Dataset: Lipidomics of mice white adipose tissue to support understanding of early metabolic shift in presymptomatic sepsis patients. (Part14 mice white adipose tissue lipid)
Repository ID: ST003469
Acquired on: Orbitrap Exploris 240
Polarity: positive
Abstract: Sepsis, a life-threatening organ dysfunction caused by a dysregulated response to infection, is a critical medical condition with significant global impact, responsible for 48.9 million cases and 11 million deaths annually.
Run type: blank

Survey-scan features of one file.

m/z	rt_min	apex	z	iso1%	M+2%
346.009	16.06	8.0e4	-	-	-
1021.701	16.06	5.2e4	-	-	-
280.890	16.06	4.8e4	-	-	-
920.913	16.07	1.0e5	1	65	-
847.821	16.07	8.0e4	-	-	-
390.401	16.07	7.8e4	-	-	-
955.707	16.07	7.3e4	-	-	-
847.618	16.07	6.4e4	-	-	-
869.647	16.07	5.9e4	-	-	-
767.560	16.07	5.7e4	-	-	-
453.344	16.07	5.3e4	-	-	-
778.583	16.09	7.8e4	-	-	-
851.790	16.10	9.0e4	-	-	-
894.809	16.10	8.6e4	1	67	-
788.578	16.10	6.2e4	-	-	-
723.583	16.10	5.3e4	-	-	-
794.723	16.11	1.8e5	1	54	-
799.679	16.11	1.0e5	1	65	-
815.652	16.11	5.0e4	-	-	-
1064.801	16.12	9.9e4	-	-	-
1063.798	16.12	8.3e4	-	-	-
950.875	16.12	7.4e4	-	-	-
779.572	16.12	6.0e4	-	-	-
369.429	16.12	5.6e4	-	-	-
573.359	16.12	5.1e4	-	-	-
820.738	16.13	1.9e5	1	59	28
850.784	16.13	9.2e4	-	-	-
745.548	16.13	9.1e4	-	-	-
1014.252	16.13	7.0e4	-	-	-
611.185	16.13	6.6e4	-	-	-
631.393	16.13	6.5e4	-	-	-
909.556	16.13	6.5e4	-	-	-
806.593	16.13	5.2e4	-	-	-
872.771	16.15	2.3e5	1	67	-
851.710	16.15	8.5e4	-	-	-
777.575	16.15	8.0e4	-	-	-
874.870	16.15	6.2e4	-	-	-
298.083	16.15	5.4e4	-	-	-
695.523	16.15	5.4e4	-	-	-
848.765	16.15	5.3e4	-	-	-
585.442	16.15	5.0e4	-	-	-
825.694	16.16	1.4e5	1	51	-
876.801	16.16	1.2e5	1	66	-
919.716	16.16	1.1e5	-	-	-
789.578	16.16	9.7e4	-	-	-
902.817	16.16	8.4e4	-	-	-
1041.634	16.16	6.3e4	-	-	-
551.345	16.16	6.1e4	-	-	-
841.668	16.16	5.7e4	-	-	-
819.279	16.16	5.4e4	-	-	-
631.193	16.16	5.2e4	-	-	-
846.755	16.17	1.4e5	1	55	-
903.741	16.17	1.4e5	1	59	-
928.832	16.17	1.0e5	1	67	-
893.702	16.17	7.6e4	-	-	-
940.826	16.17	6.9e4	1	67	-
569.433	16.17	5.7e4	-	-	-
701.860	16.17	4.9e4	-	-	-
877.725	16.18	1.4e5	1	49	-
954.846	16.18	1.3e5	1	61	-
737.758	16.18	5.9e4	-	-	-
571.429	16.18	5.6e4	-	-	-
864.639	16.18	5.0e4	-	-	-
780.778	16.20	7.4e4	-	-	-
273.167	16.20	7.1e4	-	-	-
743.545	16.20	6.5e4	-	-	-
604.455	16.20	6.1e4	-	-	-
920.717	16.20	5.9e4	-	-	-
1024.622	16.20	5.8e4	-	-	-
723.582	16.20	5.2e4	-	-	-
631.895	16.20	4.9e4	-	-	-
787.677	16.21	2.2e5	1	76	-
1465.416	16.21	1.2e5	-	-	-
301.141	16.21	9.5e4	-	-	-
817.943	16.21	7.1e4	-	-	-
357.147	16.21	5.6e4	-	-	-
672.491	16.21	5.1e4	-	-	-
1466.416	16.22	2.0e5	1	126	108
1480.454	16.22	1.8e5	1	121	-
839.789	16.22	1.4e5	-	-	-
803.653	16.22	1.3e5	1	55	-
736.753	16.22	1.0e5	-	-	-
834.615	16.22	5.5e4	-	-	-
1100.814	16.23	7.3e4	2	166	-
578.437	16.23	6.4e4	-	-	-
730.533	16.23	6.3e4	-	-	-
956.709	16.23	6.1e4	-	-	-
624.138	16.23	5.4e4	-	-	-
239.103	16.23	5.4e4	-	-	-
804.087	16.23	5.4e4	-	-	-
604.791	16.23	5.4e4	-	-	-
636.981	16.23	5.1e4	-	-	-
869.647	16.24	5.9e4	-	-	-
549.507	16.24	5.2e4	-	-	-
813.694	16.25	1.1e5	1	53	-
864.799	16.25	9.2e4	-	-	-
836.624	16.26	6.9e4	1	85	-
806.592	16.26	6.9e4	-	-	-
808.739	16.27	1.6e5	1	70	-
687.508	16.27	6.7e4	-	-	-
537.536	16.27	6.4e4	-	-	-
280.890	16.27	5.7e4	-	-	-
947.731	16.28	1.1e5	-	-	-
982.864	16.29	1.4e5	1	71	-
839.709	16.29	8.1e4	-	-	-
672.491	16.29	8.0e4	-	-	-
357.147	16.29	4.8e4	-	-	-
931.758	16.31	1.8e5	1	63	-
993.742	16.31	5.4e4	-	-	-
617.467	16.32	1.1e5	-	-	-
721.207	16.32	8.5e4	-	-	-
639.659	16.32	5.4e4	-	-	-
694.522	16.33	1.3e5	-	-	-
629.196	16.34	2.2e5	-	-	-
790.586	16.34	2.0e5	-	-	-
555.176	16.34	1.6e5	-	-	-
355.070	16.34	1.2e5	-	-	-
811.595	16.35	2.3e5	-	-	-
704.516	16.35	2.1e5	-	-	-
227.450	16.35	1.8e5	-	-	-
220.935	16.35	1.6e5	-	-	-
781.582	16.35	1.6e5	-	-	-
778.582	16.35	1.5e5	-	-	-
840.125	16.35	1.4e5	-	-	-
779.572	16.35	1.4e5	-	-	-
731.533	16.35	1.4e5	-	-	-
394.353	16.35	1.3e5	-	-	-
739.887	16.35	1.2e5	-	-	-
801.588	16.35	1.2e5	-	-	-
705.213	16.35	1.1e5	-	-	-
701.861	16.35	1.0e5	-	-	-
329.005	16.35	9.5e4	-	-	-
716.437	16.36	2.2e5	-	-	-
760.463	16.36	2.2e5	-	-	-
514.395	16.36	2.1e5	-	-	-
818.278	16.36	2.1e5	-	-	-
528.411	16.36	2.1e5	-	-	-
638.656	16.36	2.0e5	-	-	-
470.368	16.36	1.9e5	-	-	-
810.602	16.36	1.8e5	-	-	-
758.668	16.36	1.7e5	1	74	-
656.401	16.36	1.6e5	-	-	-
701.599	16.36	1.5e5	-	-	-
356.909	16.36	1.3e5	-	-	-
817.277	16.36	1.3e5	-	-	-
408.368	16.36	1.2e5	-	-	-
543.340	16.36	1.2e5	-	-	-
837.290	16.36	1.2e5	-	-	-
834.223	16.36	1.2e5	-	-	-
380.337	16.36	1.1e5	-	-	-
628.500	16.36	1.1e5	-	-	-
226.159	16.36	1.0e5	-	-	-
540.410	16.36	9.5e4	-	-	-
350.254	16.36	9.1e4	-	-	-
644.494	16.37	2.1e5	-	-	-
484.384	16.37	2.0e5	-	-	-
572.437	16.37	1.9e5	-	-	-
732.547	16.37	1.9e5	-	-	-
724.041	16.37	1.8e5	2	54	-
672.411	16.37	1.7e5	-	-	-
214.089	16.37	1.6e5	-	-	-
805.492	16.37	1.4e5	-	-	-
909.556	16.37	1.3e5	-	-	-
272.944	16.37	1.3e5	-	-	-
598.453	16.37	1.3e5	-	-	-
893.545	16.37	1.2e5	-	-	-
665.498	16.37	1.2e5	-	-	-
556.174	16.37	1.2e5	-	-	-
849.519	16.37	1.1e5	-	-	-
681.845	16.37	9.6e4	-	-	-
584.438	16.37	9.5e4	-	-	-
716.520	16.37	9.3e4	-	-	-
820.501	16.38	1.8e5	-	-	-
600.468	16.38	1.7e5	-	-	-
740.221	16.38	1.5e5	-	-	-
898.167	16.38	1.4e5	-	-	-
730.533	16.38	1.3e5	-	-	-
642.479	16.38	8.5e4	-	-	-
556.442	16.39	1.9e5	-	-	-
956.209	16.39	1.1e5	-	-	-
818.672	16.39	1.0e5	-	-	-
878.815	16.40	1.6e5	-	-	-
869.699	16.40	1.3e5	-	-	-
792.575	16.40	6.9e4	-	-	-
701.409	16.40	6.8e4	-	-	-
835.222	16.40	6.0e4	-	-	-
827.709	16.42	1.8e5	1	54	-
843.684	16.42	8.9e4	-	-	-
840.623	16.42	6.5e4	-	-	-
895.715	16.43	2.0e5	1	62	-
854.730	16.43	1.5e5	-	-	-
890.817	16.43	8.8e4	1	69	-
543.842	16.43	7.2e4	-	-	-
607.959	16.43	5.4e4	-	-	-
775.691	16.43	5.3e4	-	-	-
875.318	16.43	5.2e4	-	-	-
904.832	16.44	2.1e5	1	55	28
916.832	16.44	1.3e5	1	52	-
864.799	16.44	8.6e4	-	-	-
797.929	16.44	6.8e4	-	-	-
772.567	16.44	5.3e4	-	-	-
956.864	16.45	1.8e5	1	57	-
921.731	16.45	1.5e5	1	51	-
942.848	16.45	1.0e5	1	62	-
690.499	16.45	8.0e4	-	-	-
870.702	16.45	7.9e4	-	-	-
333.300	16.45	6.0e4	-	-	-
784.574	16.45	5.6e4	-	-	-
413.266	16.45	5.4e4	-	-	-
256.300	16.45	5.3e4	-	-	-
779.239	16.46	8.5e4	-	-	-
1175.832	16.46	7.7e4	2	99	-
985.730	16.46	6.8e4	-	-	-
743.545	16.47	7.1e4	-	-	-
868.824	16.47	6.4e4	-	-	-
817.717	16.47	6.2e4	-	-	-
757.648	16.47	5.1e4	-	-	-
776.573	16.47	5.1e4	-	-	-
856.637	16.48	7.4e4	-	-	-
734.528	16.48	6.2e4	-	-	-
786.576	16.48	6.1e4	-	-	-
746.563	16.48	5.5e4	-	-	-
953.042	16.48	5.5e4	-	-	-
529.414	16.48	5.2e4	-	-	-
281.052	16.48	5.1e4	-	-	-
745.547	16.49	6.2e4	-	-	-
571.429	16.49	6.2e4	-	-	-
298.083	16.49	5.4e4	-	-	-
764.785	16.50	9.0e4	-	-	-
875.652	16.50	8.1e4	-	-	-
218.920	16.50	5.6e4	-	-	-
557.349	16.50	5.4e4	-	-	-
673.414	16.50	5.4e4	-	-	-
565.354	16.52	1.1e5	-	-	-
653.407	16.52	6.8e4	-	-	-
703.508	16.52	5.1e4	-	-	-
604.790	16.53	6.2e4	-	-	-
559.425	16.53	4.9e4	-	-	-
831.684	16.54	1.6e5	1	55	-
837.774	16.54	1.3e5	-	-	-
779.578	16.54	5.9e4	-	-	-
894.662	16.54	5.6e4	3	104	-
841.726	16.55	1.1e5	1	58	-
369.429	16.55	5.0e4	-	-	-
1043.771	16.56	6.9e4	-	-	-
464.431	16.56	5.1e4	-	-	-
623.803	16.56	5.1e4	-	-	-
672.527	16.56	5.0e4	-	-	-
862.786	16.57	9.0e4	1	65	-
796.582	16.57	6.5e4	-	-	-
760.551	16.57	6.3e4	-	-	-
477.302	16.57	5.8e4	-	-	-
595.372	16.57	5.1e4	-	-	-
954.834	16.58	1.5e5	1	56	-
959.789	16.58	8.3e4	-	-	-
867.740	16.58	6.0e4	-	-	-
1010.896	16.58	6.0e4	-	-	-
687.507	16.58	5.9e4	-	-	-
975.763	16.58	5.9e4	-	-	-
543.842	16.58	5.8e4	-	-	-
830.609	16.58	5.6e4	-	-	-
782.583	16.58	5.1e4	-	-	-
834.225	16.58	5.1e4	-	-	-
695.521	16.58	5.0e4	-	-	-
569.433	16.59	5.2e4	-	-	-
927.689	16.59	5.1e4	-	-	-
587.868	16.60	6.5e4	-	-	-
801.587	16.60	6.3e4	-	-	-
770.566	16.60	5.5e4	-	-	-
350.892	16.60	5.3e4	-	-	-
817.944	16.61	7.0e4	-	-	-
832.607	16.63	7.2e4	-	-	-
665.461	16.63	5.7e4	-	-	-
652.412	16.63	5.5e4	-	-	-
402.358	16.63	5.0e4	-	-	-
425.914	16.63	4.9e4	-	-	-
776.573	16.64	7.4e4	-	-	-
287.200	16.64	6.1e4	-	-	-
379.014	16.64	5.3e4	-	-	-
1130.334	16.64	4.9e4	-	-	-
760.226	16.65	9.3e4	-	-	-
628.464	16.65	5.8e4	-	-	-
604.456	16.65	5.6e4	-	-	-
892.299	16.65	5.2e4	-	-	-
832.240	16.66	7.3e4	-	-	-
535.335	16.66	5.7e4	-	-	-
953.581	16.66	5.6e4	-	-	-
609.881	16.67	6.6e4	-	-	-
598.222	16.67	5.7e4	-	-	-
218.920	16.67	5.5e4	-	-	-
298.347	16.67	5.3e4	-	-	-
614.409	16.67	5.1e4	-	-	-
1101.816	16.67	5.1e4	-	-	-
492.884	16.67	4.9e4	-	-	-
897.730	16.68	2.1e5	1	55	-
892.833	16.68	1.9e5	1	47	-
871.715	16.68	1.9e5	1	61	-
980.595	16.68	1.2e5	-	-	-
578.437	16.68	7.2e4	-	-	-
584.438	16.68	6.5e4	-	-	-
821.603	16.68	5.6e4	-	-	-
788.577	16.68	5.3e4	-	-	-
579.362	16.68	4.9e4	-	-	-
585.443	16.68	4.9e4	-	-	-
918.848	16.69	1.8e5	1	56	29
923.746	16.69	1.7e5	1	60	28
944.864	16.69	1.6e5	-	-	-
930.848	16.69	1.0e5	-	-	-
483.409	16.69	9.7e4	-	-	-
748.542	16.69	9.4e4	-	-	-
933.694	16.69	6.9e4	-	-	-
869.646	16.69	6.3e4	-	-	-
834.614	16.69	6.2e4	-	-	-
494.442	16.69	5.3e4	-	-	-
224.956	16.69	4.9e4	-	-	-
803.590	16.70	7.1e4	-	-	-
926.270	16.70	5.9e4	-	-	-
273.167	16.70	5.7e4	-	-	-
983.715	16.70	5.2e4	-	-	-
1101.313	16.70	5.1e4	-	-	-
767.064	16.71	6.8e4	-	-	-
1071.793	16.71	6.7e4	-	-	-
794.582	16.71	6.2e4	-	-	-
301.141	16.72	1.1e5	-	-	-
762.561	16.72	7.6e4	-	-	-
687.506	16.72	6.5e4	-	-	-
749.548	16.72	5.2e4	-	-	-
624.138	16.73	6.5e4	-	-	-
447.118	16.73	5.8e4	-	-	-
321.263	16.75	7.3e4	-	-	-
653.408	16.75	5.8e4	-	-	-
569.434	16.75	5.4e4	-	-	-
723.582	16.75	5.4e4	-	-	-
767.562	16.76	7.7e4	-	-	-
643.151	16.76	6.6e4	-	-	-
981.597	16.76	5.0e4	-	-	-
791.587	16.77	1.1e5	-	-	-
543.842	16.78	6.8e4	-	-	-
1042.770	16.78	5.2e4	2	127	-
1063.785	16.78	5.0e4	-	-	-
859.715	16.79	1.1e5	1	61	-
760.057	16.79	8.8e4	-	-	-
861.632	16.79	5.9e4	-	-	-
710.519	16.79	5.0e4	-	-	-
843.742	16.80	2.2e5	1	54	19
856.305	16.82	8.9e4	-	-	-
551.345	16.82	6.9e4	-	-	-
1071.792	16.82	5.8e4	-	-	-
672.491	16.82	5.8e4	-	-	-
817.942	16.82	5.8e4	-	-	-
920.863	16.83	1.1e5	-	-	-
798.596	16.83	8.7e4	-	-	-
464.131	16.83	8.6e4	-	-	-
818.593	16.83	8.3e4	-	-	-
927.190	16.83	7.8e4	-	-	-
991.733	16.83	7.1e4	-	-	-
492.405	16.83	7.0e4	-	-	-
402.358	16.83	6.0e4	-	-	-
624.236	16.83	5.8e4	-	-	-
497.424	16.83	5.7e4	-	-	-
631.192	16.83	5.6e4	-	-	-
520.436	16.83	5.5e4	-	-	-
1006.721	16.84	1.6e5	-	-	-
731.741	16.84	1.4e5	-	-	-
744.453	16.84	1.4e5	-	-	-
779.238	16.84	1.3e5	-	-	-
875.651	16.84	1.2e5	-	-	-
908.552	16.84	1.1e5	1	62	-
665.460	16.84	1.1e5	-	-	-
565.567	16.84	1.0e5	-	-	-
419.316	16.84	9.6e4	-	-	-
537.536	16.84	9.4e4	-	-	-
573.359	16.84	9.1e4	-	-	-
746.560	16.84	8.8e4	-	-	-
775.564	16.84	8.5e4	-	-	-
305.912	16.84	8.0e4	-	-	-
498.452	16.84	7.7e4	-	-	-
894.999	16.84	7.2e4	-	-	-
363.311	16.84	7.2e4	-	-	-
666.687	16.84	7.1e4	-	-	-
784.575	16.84	7.0e4	-	-	-
898.667	16.84	6.7e4	-	-	-
279.159	16.84	6.7e4	-	-	-
835.223	16.84	6.0e4	-	-	-
768.706	16.84	5.9e4	-	-	-
430.389	16.84	5.9e4	-	-	-
205.086	16.84	5.3e4	-	-	-
779.584	16.84	5.0e4	-	-	-
391.342	16.84	4.8e4	-	-	-
203.086	16.86	2.2e5	-	-	-
703.710	16.86	1.8e5	1	53	-
864.800	16.86	1.7e5	1	55	-
717.726	16.86	1.5e5	1	70	-
992.742	16.86	1.3e5	1	48	-
732.744	16.86	1.1e5	-	-	-
243.211	16.86	9.8e4	-	-	-
403.353	16.86	9.8e4	-	-	-
820.601	16.86	9.7e4	-	-	-
837.291	16.86	9.1e4	-	-	-
1035.682	16.86	8.8e4	-	-	-
